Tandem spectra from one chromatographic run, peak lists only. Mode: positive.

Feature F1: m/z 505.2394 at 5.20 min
mz	120.052	173.010	177.097	199.075	211.102	218.115	227.133	229.998	238.119	256.129	273.227	278.178	283.163	285.144	285.186	302.122	336.181	369.226	425.184	453.291	457.271	459.163	461.183	462.179	463.146	475.202	478.773	505.247
relative abundance	3.7	4.0	4.5	4.7	3.9	3.6	3.9	3.6	9.9	9.5	3.8	3.6	3.8	4.0	3.6	3.7	3.6	5.2	3.6	4.9	3.7	3.6	8.4	3.8	3.7	3.9	5.0	100.0

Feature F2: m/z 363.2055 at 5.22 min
mz	149.098	151.142	153.027	153.054	155.057	169.100	173.131	199.148	201.127	217.982	229.168	246.199	249.099	252.086	258.965	259.205	268.102	279.181	283.233	286.326	287.230	297.219	315.196	323.201	343.221	344.235	347.196	361.235
relative abundance	55.4	40.9	40.0	43.6	41.8	39.1	40.0	51.8	42.7	40.0	46.4	46.4	39.1	41.8	47.3	45.4	44.6	41.8	49.1	40.0	42.7	39.1	42.7	49.1	43.6	39.1	44.6	100.0

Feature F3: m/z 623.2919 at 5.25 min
mz	144.050	145.062	163.080	237.057	241.107	270.130	273.138	291.195	293.153	301.157	303.157	307.162	309.204	315.206	319.155	339.189	341.203	355.150	357.200	385.187	387.092	432.276	473.457	497.221	500.279	527.319	587.489	623.301
relative abundance	3.2	3.1	3.4	3.3	3.5	3.2	6.8	5.7	3.6	3.5	3.2	4.0	3.7	3.5	3.2	5.5	5.1	3.3	14.2	3.2	3.2	3.3	3.5	3.5	4.1	3.6	3.4	100.0

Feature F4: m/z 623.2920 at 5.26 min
mz	126.946	150.983	153.027	164.078	165.091	215.138	218.044	218.156	247.128	255.209	270.117	289.051	291.214	293.194	296.170	299.192	299.812	338.147	339.177	340.079	342.233	357.205	359.215	428.251	440.438	457.152	549.179	621.288
relative abundance	24.9	24.9	26.6	28.9	24.9	26.6	26.6	24.9	34.7	23.1	24.3	27.7	35.2	23.7	27.2	23.7	24.9	26.6	23.1	28.3	25.4	100.0	24.3	24.3	27.7	23.1	26.0	23.7

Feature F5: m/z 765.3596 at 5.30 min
mz	141.070	177.052	195.088	229.132	231.059	241.073	284.108	289.119	303.078	335.135	336.656	342.079	347.215	349.232	349.272	356.162	430.321	441.148	442.154	442.248	443.154	451.319	453.224	492.228	495.111	572.277	579.326	616.673
relative abundance	5.4	5.3	4.7	4.7	4.5	4.5	4.5	5.1	5.4	5.2	4.4	5.0	14.9	5.6	4.7	6.7	4.5	100.0	28.4	4.6	5.7	4.4	4.8	6.1	4.6	5.0	5.0	4.9

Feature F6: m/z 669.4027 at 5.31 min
mz	129.065	182.085	191.080	192.075	215.106	229.120	231.089	253.099	257.085	263.085	271.131	286.195	333.202	333.275	337.236	339.189	343.243	348.262	349.227	355.165	357.200	358.206	359.203	359.252	380.188	386.161	407.189	667.404
relative abundance	11.2	9.6	10.4	9.6	10.0	10.0	13.3	10.6	11.5	11.5	33.1	12.1	38.6	11.9	19.4	23.7	10.2	10.0	12.7	21.9	100.0	28.0	15.9	11.9	12.3	10.0	10.6	10.8

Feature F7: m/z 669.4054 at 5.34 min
mz	109.094	133.083	145.024	151.066	161.012	173.090	176.073	205.086	245.114	275.099	277.143	287.277	333.203	335.175	335.203	337.232	339.190	339.227	357.201	358.205	372.183	379.192	393.182	399.215	402.224	413.139	441.145	667.374
relative abundance	19.6	20.3	19.9	18.1	17.4	17.4	19.9	36.3	20.3	17.8	18.1	17.4	43.4	31.0	27.8	84.3	28.5	17.4	100.0	24.9	20.6	19.6	18.5	28.5	17.8	17.8	17.8	19.2

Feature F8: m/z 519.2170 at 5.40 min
mz	121.046	132.090	139.070	166.067	184.088	217.116	227.084	231.034	247.132	252.109	270.048	277.209	281.110	320.155	323.690	357.210	360.192	365.135	374.181	376.120	425.229	427.061	428.214	475.166	475.278	489.185	517.371	519.224
relative abundance	3.4	3.9	3.2	3.4	3.6	3.2	4.3	3.3	4.5	3.9	4.2	3.4	3.8	3.3	3.4	4.3	3.2	3.5	3.2	3.2	3.4	3.4	4.7	9.6	4.1	3.5	3.3	100.0

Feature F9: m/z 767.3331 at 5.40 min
mz	116.993	183.034	205.019	228.019	229.120	235.078	244.099	251.057	281.134	290.123	361.239	385.242	389.229	424.322	430.251	433.271	434.292	449.190	457.815	464.196	467.271	482.298	485.236	501.175	503.387	622.698	765.411	767.341
relative abundance	4.7	4.7	5.1	5.1	4.8	4.6	4.7	5.5	5.7	4.8	4.9	4.5	5.1	4.4	8.2	4.7	6.3	4.4	4.4	4.5	4.4	5.1	6.3	4.9	5.0	4.7	5.2	100.0

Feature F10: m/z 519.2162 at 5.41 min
mz	130.069	137.131	183.123	204.105	227.172	234.094	237.152	239.140	247.130	251.045	276.127	280.137	281.080	290.132	291.102	304.215	321.186	346.122	355.156	355.231	358.152	415.684	475.163	476.173	477.172	478.913	499.284	517.257
relative abundance	25.0	26.2	28.5	30.2	27.9	29.7	27.3	25.6	30.8	25.6	32.0	27.3	27.3	45.9	33.7	29.1	34.3	25.6	26.2	26.2	28.5	29.7	100.0	54.6	51.7	29.1	28.5	27.9

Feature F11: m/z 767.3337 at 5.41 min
mz	129.077	140.114	161.129	175.008	175.118	181.015	193.194	231.159	233.017	247.059	247.134	260.155	264.038	293.203	336.171	351.180	354.144	365.131	367.225	373.162	431.264	434.100	445.885	484.110	498.277	525.247	595.302	767.343
relative abundance	11.4	10.5	13.6	10.7	11.1	10.7	10.0	11.4	10.7	12.7	12.5	13.1	10.2	9.8	10.5	13.4	9.8	11.1	12.2	10.5	10.2	10.2	13.1	10.9	11.1	12.0	10.2	100.0

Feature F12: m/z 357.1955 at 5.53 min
mz	121.061	179.066	187.032	191.066	192.069	227.124	231.096	339.193	355.278
relative abundance	3.4	5.4	3.0	100.0	13.2	3.7	7.7	5.5	5.6

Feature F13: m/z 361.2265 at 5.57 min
mz	113.945	119.081	121.066	130.121	131.078	137.054	143.067	147.080	156.999	166.088	167.074	178.155	179.142	207.053	215.135	229.180	234.142	272.170	281.171	300.043	301.240	304.170	317.208	319.155	335.156	358.031	359.180	359.221
relative abundance	25.5	21.8	20.9	27.7	20.0	20.0	19.5	22.3	23.2	21.4	20.0	20.5	22.3	19.5	23.2	23.2	37.3	80.0	35.0	20.5	21.4	20.9	46.4	23.6	21.8	27.3	30.0	100.0

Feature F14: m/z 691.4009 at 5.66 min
mz	151.034	155.006	157.097	173.016	204.108	231.150	269.150	273.145	309.165	313.173	339.245	340.192	340.255	353.139	355.169	357.202	358.202	359.214	360.218	367.223	374.263	375.213	376.241	377.228	377.264	378.206	379.183	380.195
relative abundance	19.4	6.9	10.0	17.2	6.6	6.5	5.9	6.0	10.4	8.9	24.6	7.3	8.2	8.1	10.4	100.0	25.8	10.9	8.4	6.0	6.2	7.7	5.9	9.0	7.0	8.9	33.7	12.8

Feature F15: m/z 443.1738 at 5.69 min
mz	111.074	137.056	142.076	161.139	173.094	180.100	181.092	183.125	212.180	215.094	229.129	268.063	295.164	315.187	317.809	325.179	339.250	344.225	355.160	357.199	365.150	377.136	379.130	427.239	441.190	441.262	441.318	443.180
relative abundance	5.9	6.1	6.8	7.3	6.4	8.1	6.1	7.3	6.9	6.5	5.9	8.1	5.9	7.5	7.5	6.4	6.0	5.9	6.6	6.8	6.2	6.6	5.9	7.3	12.2	7.4	6.2	100.0

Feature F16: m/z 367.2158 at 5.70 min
mz	105.066	119.064	145.105	146.148	149.096	159.116	161.088	169.097	171.091	181.162	190.129	207.094	207.113	215.103	216.097	216.132	229.078	230.158	247.172	251.073	281.133	290.159	297.137	309.207	323.261	328.197	351.187	365.211
relative abundance	47.8	48.9	59.8	51.1	60.9	58.7	47.8	46.7	51.1	57.6	68.5	88.1	100.0	48.9	48.9	51.1	60.9	46.7	50.0	52.2	58.7	47.8	53.3	51.1	48.9	54.3	65.2	48.9

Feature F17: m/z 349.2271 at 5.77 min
mz	107.048	118.072	122.095	129.020	139.040	149.025	156.118	160.130	179.036	179.102	184.083	187.109	189.164	193.047	197.055	221.138	227.043	229.078	241.160	247.169	252.093	267.097	271.198	281.711	287.136	289.075	321.171	347.220
relative abundance	71.8	60.3	57.7	65.4	55.1	62.9	66.7	75.7	52.6	56.4	55.1	53.9	62.9	59.0	57.7	61.5	61.5	62.9	62.9	56.4	55.1	66.7	56.4	70.5	62.9	55.1	100.0	88.5

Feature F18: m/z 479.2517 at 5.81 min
mz	165.053	182.128	199.154	207.093	211.111	229.091	236.130	246.081	251.001	270.216	271.090	277.187	291.045	309.249	315.193	321.177	357.211	363.172	371.093	376.032	383.226	401.231	411.200	415.315	416.224	418.232	419.145	423.246
relative abundance	49.4	49.4	53.0	100.0	49.4	61.4	60.2	47.0	47.0	50.6	48.2	55.4	49.4	50.6	48.2	79.5	48.2	49.4	50.6	60.2	50.6	57.8	53.0	61.4	53.0	53.0	49.4	48.2

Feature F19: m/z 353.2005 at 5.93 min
mz	44.951	95.085	122.098	149.125	162.912	180.178	188.110	196.035	201.086	203.080	225.084	226.022	237.125	242.206	259.174	271.123	277.164	287.153	293.904	297.206	306.073	336.284	337.213	339.181	342.146	343.225	346.223	351.244
relative abundance	90.1	94.4	69.0	64.8	57.7	57.7	71.8	100.0	73.2	60.5	59.2	61.9	60.5	60.5	64.8	56.3	64.8	78.8	77.5	73.2	59.2	95.8	60.5	56.3	57.7	61.9	56.3	61.9

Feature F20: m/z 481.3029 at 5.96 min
mz	133.871	148.084	149.089	161.126	166.093	188.102	207.097	208.098	211.097	223.104	229.086	239.146	248.184	253.103	263.188	275.159	281.081	291.194	292.197	293.201	309.206	312.190	323.155	369.220	389.211	438.495	441.304	479.311
relative abundance	11.8	10.2	12.5	21.2	10.2	12.3	100.0	16.9	10.2	12.8	16.4	11.4	13.9	11.6	9.8	10.5	9.8	12.5	17.8	11.6	15.0	11.6	10.5	14.4	10.0	10.5	10.0	17.1

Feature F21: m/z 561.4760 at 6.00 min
mz	131.081	145.097	171.117	187.156	189.159	191.058	193.188	199.067	209.158	219.127	219.208	235.244	261.164	281.157	302.112	323.072	335.169	343.258	349.243	363.115	389.356	391.348	398.759	411.224	525.457	543.479	559.317	559.451
relative abundance	76.8	53.7	50.5	57.9	100.0	52.6	60.0	56.8	88.4	58.9	53.7	62.1	55.8	50.5	52.6	58.9	68.4	60.0	64.2	51.6	53.7	62.1	65.2	56.8	51.6	92.6	66.3	76.8

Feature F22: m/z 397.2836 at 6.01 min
mz	111.047	133.839	133.984	165.012	173.078	191.113	197.114	213.164	226.049	240.008	267.153	279.085	280.127	300.844	309.200	314.229	317.200	318.999	321.194	321.238	322.242	329.175	335.179	337.200	377.218	381.179	393.139	395.305
relative abundance	7.4	5.7	7.2	5.8	5.7	7.6	5.8	6.9	6.8	5.7	11.5	5.8	8.5	5.8	6.5	5.7	6.0	5.7	5.7	100.0	19.1	7.7	9.3	14.0	8.2	6.0	6.5	9.3

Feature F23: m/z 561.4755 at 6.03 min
mz	109.105	135.120	149.098	151.144	154.053	181.124	191.105	195.174	199.143	201.161	207.139	211.117	234.250	243.124	247.247	261.109	281.080	308.264	319.189	341.126	375.195	378.189	395.277	409.168	419.388	431.352	543.346	544.465
relative abundance	69.7	100.0	61.8	62.9	57.3	62.9	56.2	53.9	58.4	53.9	60.7	52.8	52.8	69.7	60.7	57.3	67.4	62.9	91.0	58.4	60.7	67.4	53.9	55.0	59.5	78.7	64.0	61.8

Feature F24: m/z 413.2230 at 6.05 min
mz	155.986	157.998	165.163	171.006	179.110	185.026	185.102	199.037	213.056	215.144	222.116	242.094	245.082	259.096	319.190	330.209	331.205	337.236	343.216	373.146	375.182	395.220	408.189	410.122	411.130	411.204	411.265	413.228
relative abundance	13.4	39.5	11.4	12.5	12.3	12.3	13.0	19.0	20.8	12.1	21.9	27.7	14.7	11.6	13.8	19.2	17.6	24.8	14.1	37.7	25.4	24.5	12.7	21.9	24.1	14.1	12.7	100.0

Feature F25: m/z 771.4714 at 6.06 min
mz	126.017	135.076	147.078	171.006	223.102	224.146	241.147	258.130	264.167	267.109	271.129	281.170	293.126	297.113	303.150	310.128	330.042	383.225	385.239	392.184	396.286	412.117	413.179	444.142	494.235	508.271	553.254	768.527
relative abundance	46.5	48.2	78.9	50.0	38.6	41.2	47.4	44.7	40.4	37.7	43.0	39.5	43.0	46.5	45.6	42.1	42.1	37.7	62.3	43.8	100.0	70.2	50.0	37.7	50.0	38.6	40.4	47.4

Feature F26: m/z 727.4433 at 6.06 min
mz	151.972	167.100	170.048	171.002	189.121	210.126	222.110	241.076	244.130	264.171	276.130	303.240	339.195	343.225	357.165	369.190	375.190	387.257	391.288	397.290	405.203	410.128	438.168	559.295	641.336	646.696	725.287	725.435
relative abundance	46.4	40.0	41.8	47.3	40.9	46.4	40.9	45.5	41.8	55.5	49.1	49.1	52.8	100.0	47.3	46.4	47.3	42.7	50.9	50.9	58.2	65.5	56.4	44.6	46.4	40.9	40.0	48.2

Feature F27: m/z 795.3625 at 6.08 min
mz	147.112	209.132	245.111	253.102	265.168	301.030	311.177	321.239	332.194	347.052	361.240	369.160	395.210	396.283	407.270	410.117	412.128	428.144	434.274	441.224	481.338	488.249	499.195	531.961	544.024	603.279	603.328	641.241
relative abundance	64.0	68.0	78.7	58.7	85.4	100.0	60.0	64.0	57.3	61.3	61.3	66.7	62.7	61.3	76.0	64.0	73.4	60.0	58.7	62.7	65.3	61.3	61.3	61.3	74.7	62.7	69.3	61.3

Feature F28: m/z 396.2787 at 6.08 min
mz	49.978	134.056	144.100	181.076	193.028	201.102	213.166	218.024	247.169	259.167	261.072	291.190	308.151	319.186	321.238	322.241	331.092	335.169	337.168	354.174	355.207	359.222	363.145	380.196	381.157	383.089	393.211	396.284
relative abundance	10.5	10.2	10.0	10.3	9.4	8.4	9.6	10.9	8.4	9.4	9.4	8.8	8.4	14.2	100.0	16.1	10.2	16.3	13.6	10.7	12.8	9.4	8.4	11.1	12.3	8.4	14.0	67.2

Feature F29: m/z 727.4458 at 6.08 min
mz	177.084	206.999	239.047	267.110	315.210	336.160	349.228	361.236	362.304	363.183	367.188	367.226	369.247	373.227	375.195	380.123	385.247	392.263	393.238	410.114	412.131	427.177	428.293	441.199	453.211	533.305	659.198	725.301
relative abundance	38.2	40.9	41.8	41.8	39.1	44.6	77.3	44.6	100.0	38.2	39.1	42.7	80.0	38.2	50.0	40.0	40.0	53.6	38.2	40.0	49.1	39.1	59.1	49.1	51.8	43.6	49.1	50.0

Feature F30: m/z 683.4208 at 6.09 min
mz	131.082	150.060	205.079	257.111	259.104	300.999	321.236	322.241	337.233	341.202	343.213	345.236	349.231	350.256	361.229	375.210	378.138	382.168	383.224	385.174	387.152	391.247	397.706	417.219	460.200	598.312	679.478	683.430
relative abundance	10.9	10.4	11.3	15.0	12.7	10.0	23.4	14.6	12.9	13.1	20.3	12.9	31.5	10.2	15.5	10.4	11.1	11.3	37.6	10.4	12.7	11.1	10.9	10.6	10.2	10.2	13.4	100.0

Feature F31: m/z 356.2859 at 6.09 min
mz	105.069	121.024	155.006	161.092	169.097	173.028	176.102	187.106	194.124	201.098	203.103	211.117	213.129	219.096	222.082	230.086	231.096	261.045	282.177	287.122	293.235	310.170	313.277	314.151	319.200	341.208	342.215	354.266
relative abundance	10.6	9.2	6.7	6.3	6.3	6.2	6.2	6.8	6.0	6.0	10.2	6.8	6.4	13.0	6.9	6.1	100.0	6.3	9.1	6.3	6.1	6.8	6.3	6.0	6.9	6.2	10.2	13.1

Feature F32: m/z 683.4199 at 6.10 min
mz	136.077	137.094	178.089	189.044	210.141	227.182	251.061	262.108	302.175	321.232	328.226	338.225	341.213	344.273	347.193	348.195	349.229	359.215	362.190	362.303	365.199	383.055	419.214	478.287	524.254	552.459	597.325	683.430
relative abundance	6.6	5.9	6.7	5.7	5.9	6.2	6.7	7.2	6.0	11.1	6.2	5.7	11.2	5.6	7.7	6.4	8.9	6.7	8.0	9.5	7.5	5.7	6.4	6.6	5.9	6.4	9.1	100.0

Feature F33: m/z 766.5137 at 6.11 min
mz	163.116	177.113	220.113	247.205	257.130	258.143	289.929	349.232	357.167	358.172	377.203	381.032	384.173	385.231	393.266	396.275	398.306	401.223	420.294	435.271	468.233	481.212	486.158	490.583	504.224	512.269	545.762	749.491
relative abundance	47.3	52.7	51.6	47.3	49.5	60.2	58.1	75.3	100.0	50.5	47.3	53.8	55.9	61.3	57.0	91.4	55.9	64.5	55.9	73.1	59.1	53.8	51.6	54.8	51.6	62.3	52.7	79.6

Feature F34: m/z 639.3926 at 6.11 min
mz	139.108	149.096	205.088	230.125	231.092	234.082	261.029	276.048	283.126	285.156	298.181	299.199	301.174	301.223	308.197	315.175	321.140	325.215	354.242	362.300	367.169	381.187	416.062	418.326	457.229	553.293	636.619	637.430
relative abundance	57.5	44.3	45.1	46.9	40.7	40.7	40.7	40.7	42.5	43.4	40.7	39.8	46.9	47.8	40.7	55.7	38.9	38.9	39.8	73.4	47.8	41.6	41.6	42.5	44.3	42.5	43.4	100.0

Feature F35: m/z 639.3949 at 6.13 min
mz	119.051	142.062	165.094	171.065	181.156	215.089	230.962	231.087	232.095	263.094	272.064	295.198	301.133	301.172	321.237	335.131	336.123	349.232	353.168	361.232	362.236	362.303	389.186	422.316	449.199	457.309	471.342	517.191
relative abundance	31.4	31.4	37.9	30.7	33.3	31.4	41.2	31.4	33.3	37.2	30.1	31.4	47.7	36.0	41.8	31.4	31.4	32.7	34.6	47.7	100.0	62.1	36.6	34.0	34.0	32.0	30.7	34.0

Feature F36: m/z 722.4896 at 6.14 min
mz	121.025	127.890	133.086	160.987	165.086	177.020	177.108	177.129	217.080	231.099	241.098	247.209	283.099	301.147	307.222	343.926	349.239	359.219	367.230	383.216	384.223	385.184	385.228	389.260	393.241	416.284	430.222	441.267
relative abundance	50.4	39.3	40.0	43.7	42.9	46.7	36.3	40.7	100.0	55.5	36.3	41.5	83.7	33.3	36.3	38.5	48.9	64.4	33.3	73.3	68.9	33.3	43.7	33.3	41.5	33.3	48.1	40.0

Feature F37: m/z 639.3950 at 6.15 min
mz	163.105	194.124	222.113	234.121	235.130	257.184	257.210	258.152	262.923	284.168	301.168	309.112	317.231	337.200	350.088	362.308	363.302	425.250	429.269	439.165	439.374	488.350	511.363	553.298	553.348	630.780	636.452	637.439
relative abundance	61.7	61.7	65.8	61.7	63.0	74.0	95.9	75.3	76.7	63.0	63.0	71.3	64.4	64.4	87.7	100.0	85.0	67.1	76.7	71.3	64.4	65.8	68.5	65.8	87.7	79.5	67.1	97.3

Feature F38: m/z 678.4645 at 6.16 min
mz	133.084	161.128	165.088	172.126	193.077	213.129	247.210	276.103	291.237	292.234	300.002	303.237	338.238	341.203	342.206	346.255	349.238	359.256	362.298	363.206	363.304	378.215	541.269	568.773	661.455	675.506	676.319	678.470
relative abundance	28.7	28.1	28.1	30.9	28.1	29.2	39.3	29.2	33.7	29.8	33.2	27.5	28.1	64.1	28.7	28.1	28.1	28.1	45.5	37.1	47.2	37.6	28.1	29.2	38.2	30.3	29.2	100.0

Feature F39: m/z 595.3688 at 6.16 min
mz	97.063	121.097	156.914	219.106	244.083	259.116	259.228	259.276	260.126	293.170	305.199	307.138	342.182	345.178	355.193	358.155	361.232	370.195	381.198	381.237	394.185	416.686	417.186	481.250	520.237	536.363	593.274	593.363
relative abundance	72.2	95.0	67.2	77.0	85.2	85.2	78.7	70.5	90.2	88.5	75.4	75.4	95.0	70.5	100.0	68.9	98.3	70.5	72.2	78.7	80.3	93.4	73.8	75.4	68.9	68.9	93.4	86.9

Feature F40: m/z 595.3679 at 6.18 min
mz	105.094	145.062	173.133	175.029	183.047	183.066	197.081	199.093	209.109	214.118	257.100	258.153	267.152	268.132	278.155	289.105	304.132	309.113	315.143	331.171	351.262	353.190	385.266	429.212	429.266	449.204	499.430	519.257
relative abundance	37.3	42.9	35.7	44.5	46.1	43.7	35.7	40.5	34.9	40.5	60.3	38.9	37.3	38.1	38.9	39.7	34.9	46.1	34.9	61.1	39.7	100.0	39.7	35.7	40.5	39.7	35.7	35.7

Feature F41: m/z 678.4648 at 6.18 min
mz	149.093	179.062	196.140	207.082	219.109	246.803	247.202	281.167	337.226	339.235	341.211	345.141	360.217	361.231	367.240	369.212	375.249	376.109	379.142	408.106	435.249	446.436	475.326	593.376	603.396	661.445	662.446	678.474
relative abundance	27.8	22.1	16.7	17.4	16.7	19.1	28.1	20.1	22.4	27.4	27.4	18.4	26.8	45.8	60.5	18.4	17.7	18.4	18.1	17.1	17.4	18.1	23.4	18.4	18.4	18.7	17.1	100.0

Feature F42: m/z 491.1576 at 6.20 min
mz	105.066	138.995	143.087	145.062	147.092	153.053	183.138	225.101	239.092	256.094	257.101	258.108	259.203	263.162	267.076	267.149	279.235	283.130	301.168	345.153	353.182	357.179	358.185	371.281	372.205	436.242	443.229	489.280
relative abundance	26.6	27.7	28.8	23.4	28.3	23.4	23.9	27.2	100.0	25.5	33.7	32.1	25.5	26.6	25.5	25.5	23.4	31.5	23.4	28.8	44.6	47.3	35.9	23.9	29.4	24.5	23.9	25.5

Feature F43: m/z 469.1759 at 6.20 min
mz	107.083	149.022	150.027	183.132	193.047	199.069	213.123	217.083	218.085	225.062	235.095	236.099	239.100	240.090	253.112	261.068	297.039	298.040	303.164	359.143	377.667	383.113	384.115	385.131	402.137	433.167	452.174	466.532
relative abundance	6.4	72.4	16.2	7.2	6.1	9.4	5.4	37.0	8.8	5.5	36.6	9.1	6.0	5.6	5.2	5.4	37.0	12.9	11.2	5.3	5.4	100.0	22.9	7.1	5.8	5.9	8.6	8.6

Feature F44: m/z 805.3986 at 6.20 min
mz	337.234	491.167	492.168	493.171	509.175	510.179
relative abundance	9.4	100.0	29.5	6.6	24.5	7.8

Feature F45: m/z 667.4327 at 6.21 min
mz	191.068	209.078	239.095	240.091	241.160	245.114	253.104	257.103	275.116	335.117	335.188	336.186	337.232	338.237	341.205	347.219	347.768	353.196	354.200	357.172	359.227	371.206	381.237	439.232	489.319	535.330	536.327	550.297
relative abundance	9.1	10.6	100.0	13.9	8.6	9.9	7.9	40.1	9.5	7.4	67.2	18.2	13.2	10.0	13.2	8.8	7.1	48.8	12.6	9.8	12.5	28.0	11.4	26.5	7.3	19.8	9.5	8.4

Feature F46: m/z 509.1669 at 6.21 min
mz	107.079	133.069	135.118	163.076	163.144	165.084	169.048	183.141	195.030	195.134	207.103	239.093	253.125	257.095	269.183	271.136	299.175	335.197	336.189	339.166	459.040	489.387	491.170	492.169	493.170	505.346	507.130	507.323
relative abundance	9.2	9.8	11.8	11.0	10.8	9.2	9.8	9.0	17.7	9.2	10.8	17.8	10.4	10.6	9.6	9.4	10.4	11.2	15.7	14.7	11.4	16.1	100.0	33.7	17.5	9.2	10.4	56.3

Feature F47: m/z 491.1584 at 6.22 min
mz	91.054	99.076	124.987	133.060	133.122	161.124	167.062	167.141	169.870	193.169	198.144	215.156	219.093	229.127	239.092	257.109	263.233	279.226	281.304	335.186	339.164	348.214	353.199	391.118	471.187	475.376	476.373	477.405
relative abundance	32.1	41.5	32.7	44.7	35.9	42.8	34.0	32.7	34.0	40.3	35.9	33.3	33.3	35.2	100.0	54.1	37.7	54.1	34.0	77.4	35.2	33.3	81.7	35.2	60.4	47.8	64.8	42.1

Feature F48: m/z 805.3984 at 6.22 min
mz	337.234	491.167	492.169	493.171	509.177	510.177
relative abundance	10.5	100.0	31.9	6.5	18.4	8.8

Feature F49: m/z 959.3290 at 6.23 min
mz	165.053	190.105	233.100	239.100	240.052	280.740	299.114	311.121	335.186	353.194	371.217	401.132	409.172	424.332	447.270	475.813	487.251	491.165	491.435	492.173	493.168	494.178	509.177	510.182	511.177	513.243	532.177	702.043
relative abundance	3.2	3.1	3.8	4.8	3.1	3.5	3.1	3.2	8.3	5.1	3.1	3.3	3.3	3.2	3.2	4.0	3.6	100.0	3.2	39.4	10.3	4.8	33.1	8.3	3.2	3.6	5.5	3.8

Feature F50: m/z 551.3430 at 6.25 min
mz	109.099	119.082	127.035	131.949	141.021	171.065	184.102	189.077	199.095	205.019	211.065	213.077	251.159	255.079	261.136	278.225	297.189	331.142	335.194	366.122	411.208	465.240	481.269	491.166	507.237	516.300	533.296	539.836
relative abundance	46.8	52.2	95.7	45.7	50.0	45.7	45.7	50.0	51.1	45.7	52.2	48.9	48.9	87.0	50.0	54.3	50.0	55.5	58.7	47.8	53.3	100.0	46.8	84.8	48.9	48.9	51.1	45.7

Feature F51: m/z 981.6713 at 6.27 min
mz	209.084	239.094	240.098	251.092	257.106	258.103	269.104	275.113	335.188	336.191	337.194	353.198	354.203	355.210	359.216	369.197	371.209	372.211	439.233	535.329	536.329	537.340	631.423	632.429	649.442	667.444	668.444	673.463
relative abundance	7.4	100.0	24.1	10.0	60.7	9.2	10.6	15.7	83.2	23.1	8.4	85.6	15.9	7.0	27.1	8.0	23.2	9.1	23.0	25.9	8.5	7.8	7.9	10.1	7.1	79.3	49.7	31.2

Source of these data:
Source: Cyanobacteria
Instrument: maXis
Preparation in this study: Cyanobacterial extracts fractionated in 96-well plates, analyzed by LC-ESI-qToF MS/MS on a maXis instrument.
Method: LC-ESI-qToF MS/MS, maXis
Study: Cyanobacteria
